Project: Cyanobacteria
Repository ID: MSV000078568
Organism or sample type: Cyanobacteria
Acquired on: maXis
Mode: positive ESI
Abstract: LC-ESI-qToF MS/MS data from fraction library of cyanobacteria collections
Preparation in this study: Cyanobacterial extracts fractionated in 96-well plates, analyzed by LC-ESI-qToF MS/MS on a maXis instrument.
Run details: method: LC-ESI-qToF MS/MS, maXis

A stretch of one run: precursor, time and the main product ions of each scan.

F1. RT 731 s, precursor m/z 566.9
430.9[100%] 227.0[100%] 362.9[93%] 159.0[42%] 294.9[33%] 363.9[15%] 566.6[11%] 522.6[10%] 566.6[10%] 362.9[8%] 364.9[7%] 564.6[7%] 431.9[6%] 566.9[6%]

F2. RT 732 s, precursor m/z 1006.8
227.0[100%] 159.0[40%] 430.9[32%] 362.9[29%] 494.6[19%] 702.9[17%] 566.9[16%] 634.9[14%] 495.6[14%] 528.9[13%] 703.9[13%] 323.2[12%] 529.8[12%] 773.8[12%]

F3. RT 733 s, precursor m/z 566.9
227.0[100%] 362.9[88%] 430.9[68%] 294.9[37%] 159.0[33%] 566.6[16%] 363.9[10%] 498.9[7%] 522.6[7%] 364.9[7%] 523.6[6%] 432.9[6%] 564.6[5%] 362.6[5%]

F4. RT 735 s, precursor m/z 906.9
227.0[100%] 362.9[72%] 430.9[46%] 770.9[37%] 702.9[31%] 159.0[26%] 566.9[20%] 498.9[19%] 634.9[17%] 363.9[16%] 294.9[15%] 906.8[15%] 586.4[14%] 839.3[11%]

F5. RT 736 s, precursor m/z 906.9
227.0[100%] 702.9[29%] 430.9[29%] 362.9[26%] 770.8[26%] 498.9[26%] 159.0[17%] 294.9[15%] 634.9[15%] 566.9[13%] 838.8[11%] 243.9[9%] 228.0[7%] 499.9[6%]

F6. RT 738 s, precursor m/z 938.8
227.0[100%] 362.9[38%] 430.9[19%] 159.0[17%] 770.9[14%] 935.5[14%] 936.5[11%] 634.9[10%] 294.9[10%] 498.9[9%] 838.8[9%] 507.1[9%] 660.8[9%] 347.9[9%]

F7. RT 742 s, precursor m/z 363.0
227.0[100%] 159.0[58%] 276.0[6%] 227.9[5%] 224.6[5%] 294.9[5%] 226.5[5%] 361.2[5%] 247.0[5%] 301.1[4%] 363.2[4%] 91.0[4%] 136.7[4%] 161.0[4%]

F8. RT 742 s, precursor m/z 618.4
521.2[100%] 577.3[91%] 333.1[83%] 315.1[72%] 335.1[59%] 578.3[43%] 579.3[38%] 580.3[31%] 317.1[31%] 523.2[31%] 227.0[25%] 334.1[19%] 522.2[18%] 336.1[17%]

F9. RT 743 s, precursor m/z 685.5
685.4[100%] 227.0[3%] 683.4[3%] 159.0[2%] 467.5[1%] 362.9[1%] 634.9[1%] 311.9[1%] 472.9[1%] 621.6[1%] 379.9[1%] 425.9[1%] 644.3[1%] 582.9[1%]

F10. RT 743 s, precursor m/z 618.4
333.1[100%] 577.3[94%] 521.2[63%] 335.1[48%] 315.1[42%] 317.1[31%] 579.3[29%] 523.2[27%] 578.3[26%] 522.2[23%] 316.1[18%] 580.3[16%] 334.1[11%] 318.1[10%]

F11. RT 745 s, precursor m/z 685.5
685.4[100%] 362.9[4%] 227.0[3%] 683.4[2%] 634.9[1%] 159.0[1%] 447.9[1%] 214.7[1%] 566.9[1%] 484.1[1%] 583.6[1%] 93.5[1%] 430.9[1%] 685.6[1%]

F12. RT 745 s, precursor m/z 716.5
716.5[100%] 227.0[5%] 446.9[4%] 187.0[3%] 432.2[3%] 460.2[3%] 430.9[2%] 583.9[2%] 514.9[2%] 694.8[2%] 716.8[2%] 77.3[2%] 107.0[2%] 716.6[2%]
